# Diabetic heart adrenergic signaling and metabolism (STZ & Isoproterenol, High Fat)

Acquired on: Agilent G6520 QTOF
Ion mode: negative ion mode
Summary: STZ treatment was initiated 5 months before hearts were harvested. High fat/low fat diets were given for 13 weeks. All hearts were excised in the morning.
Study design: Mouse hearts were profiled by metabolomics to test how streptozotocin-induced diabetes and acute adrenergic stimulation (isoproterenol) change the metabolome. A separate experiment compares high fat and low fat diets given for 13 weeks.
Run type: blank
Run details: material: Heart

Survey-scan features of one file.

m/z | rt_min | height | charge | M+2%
149.010 | 7.29 | 6.0e2 | - | -
1161.990 | 7.29 | 5.3e2 | - | -
234.999 | 7.31 | 6.0e2 | - | -
256.238 | 7.32 | 9.0e2 | - | -
176.899 | 7.32 | 5.9e2 | - | -
275.108 | 7.34 | 9.6e2 | - | -
297.048 | 7.34 | 7.1e2 | - | -
1112.986 | 7.36 | 1.2e3 | - | -
325.031 | 7.36 | 7.8e2 | - | -
872.183 | 7.36 | 7.0e2 | - | -
291.096 | 7.36 | 6.3e2 | - | -
177.044 | 7.37 | 9.6e2 | - | -
316.881 | 7.37 | 6.4e2 | - | -
314.079 | 7.37 | 5.6e2 | - | -
443.133 | 7.39 | 1.4e3 | - | -
289.060 | 7.39 | 1.2e3 | - | -
224.029 | 7.39 | 7.8e2 | - | -
130.087 | 7.39 | 5.8e2 | - | -
117.074 | 7.39 | 5.4e2 | - | -
249.039 | 7.41 | 5.9e2 | - | -
422.231 | 7.42 | 1.1e3 | - | -
257.924 | 7.42 | 6.2e2 | - | -
271.106 | 7.44 | 1.1e3 | - | -
197.807 | 7.44 | 8.7e2 | - | -
293.125 | 7.44 | 7.9e2 | - | -
291.102 | 7.44 | 7.6e2 | - | -
701.513 | 7.46 | 6.1e2 | - | -
1010.006 | 7.47 | 8.4e2 | - | -
198.955 | 7.47 | 8.1e2 | - | -
98.952 | 7.47 | 6.5e2 | - | -
289.122 | 7.47 | 5.8e2 | - | -
280.983 | 7.52 | 6.7e2 | - | -
380.977 | 7.52 | 6.3e2 | - | -
208.072 | 7.54 | 1.2e3 | - | -
275.106 | 7.56 | 9.3e2 | - | -
224.029 | 7.57 | 7.0e2 | - | -
271.213 | 7.57 | 6.4e2 | - | -
281.249 | 7.59 | 9.8e2 | - | -
177.041 | 7.59 | 8.8e2 | - | -
984.985 | 7.59 | 5.7e2 | - | -
234.999 | 7.59 | 5.6e2 | - | -
599.235 | 7.61 | 6.7e2 | - | -
1113.989 | 7.61 | 5.3e2 | - | -
938.994 | 7.62 | 9.4e2 | - | -
171.139 | 7.62 | 5.9e2 | - | -
407.160 | 7.64 | 7.9e2 | - | -
313.080 | 7.66 | 1.2e3 | - | -
275.111 | 7.67 | 9.7e2 | - | -
271.209 | 7.67 | 7.4e2 | - | -
613.901 | 7.67 | 7.3e2 | - | -
725.512 | 7.67 | 5.7e2 | - | -
691.976 | 7.69 | 7.7e2 | - | -
1015.994 | 7.69 | 6.0e2 | - | -
138.939 | 7.69 | 5.5e2 | - | -
367.240 | 7.71 | 7.2e2 | - | -
289.061 | 7.72 | 1.1e3 | - | -
180.991 | 7.72 | 5.5e2 | - | -
330.976 | 7.76 | 5.9e2 | - | -
836.647 | 7.77 | 8.0e2 | - | -
848.656 | 7.79 | 6.2e2 | - | -
157.125 | 7.81 | 6.8e2 | - | -
325.028 | 7.82 | 8.9e2 | - | -
316.881 | 7.82 | 5.8e2 | - | -
844.948 | 7.84 | 5.3e2 | - | -
232.924 | 7.85 | 1.1e3 | - | -
256.235 | 7.85 | 8.3e2 | - | -
176.898 | 7.85 | 6.6e2 | - | -
636.211 | 7.85 | 6.0e2 | - | -
249.037 | 7.89 | 7.8e2 | - | -
380.978 | 7.89 | 6.5e2 | - | -
160.841 | 7.89 | 5.8e2 | - | -
171.134 | 7.90 | 8.5e2 | - | -
130.993 | 7.90 | 7.9e2 | - | -
291.092 | 7.92 | 6.6e2 | - | -
209.073 | 7.92 | 5.6e2 | - | -
289.064 | 7.94 | 1.0e3 | - | -
120.039 | 7.94 | 1.0e3 | - | -
111.001 | 7.94 | 9.1e2 | - | -
235.001 | 7.95 | 7.2e2 | - | -
407.168 | 7.95 | 5.4e2 | - | -
275.109 | 7.97 | 1.1e3 | - | -
286.907 | 7.97 | 5.5e2 | - | -
877.947 | 7.97 | 5.3e2 | - | -
232.925 | 7.99 | 1.2e3 | - | -
177.042 | 7.99 | 9.2e2 | - | -
136.934 | 7.99 | 8.8e2 | - | -
291.099 | 7.99 | 6.4e2 | - | -
265.029 | 8.00 | 7.8e2 | - | -
257.148 | 8.00 | 6.0e2 | - | -
280.986 | 8.00 | 5.6e2 | - | -
152.939 | 8.02 | 9.0e2 | - | -
199.101 | 8.02 | 8.8e2 | - | -
465.126 | 8.02 | 7.4e2 | - | -
862.662 | 8.02 | 5.9e2 | - | -
407.158 | 8.02 | 5.8e2 | - | -
233.044 | 8.04 | 1.0e3 | - | -
846.654 | 8.04 | 1.0e3 | - | -
430.980 | 8.04 | 6.8e2 | - | -
701.519 | 8.04 | 6.3e2 | 1 | -
165.041 | 8.05 | 5.9e2 | - | -
198.956 | 8.05 | 5.9e2 | - | -
173.046 | 8.07 | 1.3e3 | - | -
247.045 | 8.07 | 1.3e3 | - | -
889.957 | 8.07 | 5.8e2 | - | -
271.107 | 8.09 | 1.0e3 | - | -
254.176 | 8.09 | 6.2e2 | - | -
241.216 | 8.09 | 5.6e2 | - | -
443.129 | 8.12 | 1.1e3 | - | -
111.001 | 8.12 | 6.1e2 | - | -
134.973 | 8.12 | 6.0e2 | - | -
180.990 | 8.12 | 5.8e2 | - | -
171.104 | 8.14 | 1.2e3 | - | -
635.207 | 8.14 | 8.4e2 | - | -
701.509 | 8.14 | 5.7e2 | - | -
332.270 | 8.15 | 7.3e2 | - | -
307.144 | 8.17 | 7.7e2 | - | -
257.925 | 8.17 | 5.5e2 | - | -
1112.978 | 8.19 | 1.0e3 | - | -
193.054 | 8.19 | 7.5e2 | - | -
381.091 | 8.19 | 6.9e2 | - | -
233.042 | 8.20 | 1.1e3 | - | -
176.983 | 8.20 | 7.7e2 | - | -
256.238 | 8.20 | 7.4e2 | - | -
599.234 | 8.20 | 7.2e2 | - | -
389.312 | 8.20 | 5.9e2 | - | -
180.928 | 8.20 | 5.6e2 | - | -
265.148 | 8.22 | 8.9e2 | - | -
198.958 | 8.22 | 6.4e2 | - | -
174.060 | 8.24 | 8.2e2 | - | -
249.039 | 8.24 | 7.7e2 | - | -
138.941 | 8.24 | 6.9e2 | - | -
430.971 | 8.24 | 5.9e2 | - | -
147.049 | 8.27 | 1.1e3 | - | -
603.961 | 8.27 | 7.9e2 | - | -
231.088 | 8.27 | 5.4e2 | - | -
256.234 | 8.29 | 6.3e2 | - | -
184.098 | 8.29 | 5.7e2 | - | -
836.655 | 8.29 | 5.7e2 | - | -
984.991 | 8.29 | 5.4e2 | - | -
224.166 | 8.32 | 8.6e2 | - | -
248.974 | 8.35 | 1.4e3 | - | -
116.929 | 8.35 | 7.7e2 | - | -
249.030 | 8.35 | 6.7e2 | - | -
325.035 | 8.35 | 6.1e2 | - | -
173.957 | 8.35 | 5.4e2 | - | -
265.156 | 8.37 | 7.3e2 | - | -
198.185 | 8.37 | 6.1e2 | - | -
860.691 | 8.37 | 5.8e2 | - | -
230.986 | 8.39 | 7.8e2 | - | -
227.205 | 8.42 | 6.8e2 | - | -
285.101 | 8.47 | 1.3e3 | - | -
271.102 | 8.47 | 1.0e3 | - | -
422.227 | 8.47 | 7.6e2 | - | -
256.239 | 8.47 | 6.5e2 | - | -
573.494 | 8.47 | 6.1e2 | - | -
274.053 | 8.49 | 6.4e2 | - | -
615.451 | 8.49 | 5.5e2 | - | -
177.040 | 8.50 | 8.3e2 | - | -
198.954 | 8.50 | 7.6e2 | - | -
330.978 | 8.50 | 6.6e2 | - | -
701.513 | 8.50 | 6.0e2 | - | -
392.291 | 8.52 | 9.2e2 | - | -
208.935 | 8.52 | 8.9e2 | - | -
846.656 | 8.52 | 6.5e2 | - | -
280.984 | 8.52 | 6.4e2 | - | -
325.031 | 8.53 | 6.6e2 | - | -
143.072 | 8.57 | 7.5e2 | - | -
572.500 | 8.57 | 6.3e2 | - | -
380.973 | 8.62 | 7.0e2 | - | -
157.121 | 8.62 | 5.4e2 | - | -
227.201 | 8.63 | 7.4e2 | - | -
130.993 | 8.63 | 7.2e2 | - | -
208.071 | 8.65 | 1.0e3 | - | -
284.267 | 8.65 | 6.5e2 | - | -
193.053 | 8.65 | 6.2e2 | - | -
80.918 | 8.65 | 5.4e2 | - | -
271.097 | 8.68 | 1.0e3 | - | -
265.148 | 8.68 | 6.2e2 | - | -
999.924 | 8.70 | 9.4e2 | - | -
1001.919 | 8.70 | 7.5e2 | - | -
180.991 | 8.70 | 7.1e2 | - | -
487.082 | 8.70 | 6.6e2 | - | -
615.446 | 8.73 | 1.0e3 | - | -
157.123 | 8.73 | 7.6e2 | - | -
152.940 | 8.73 | 6.4e2 | - | -
281.251 | 8.73 | 6.2e2 | - | -
617.444 | 8.77 | 1.3e3 | 1 | -
146.028 | 8.77 | 8.3e2 | - | -
380.978 | 8.77 | 6.5e2 | - | -
636.212 | 8.78 | 7.4e2 | - | -
256.855 | 8.82 | 5.5e2 | - | -
275.107 | 8.83 | 1.1e3 | - | -
198.892 | 8.83 | 6.7e2 | - | -
271.103 | 8.85 | 1.0e3 | - | -
238.888 | 8.87 | 6.6e2 | - | -
171.138 | 8.87 | 5.7e2 | - | -
193.056 | 8.87 | 5.4e2 | - | -
265.145 | 8.87 | 5.3e2 | - | -
242.178 | 8.90 | 6.6e2 | - | -
465.126 | 8.90 | 6.4e2 | - | -
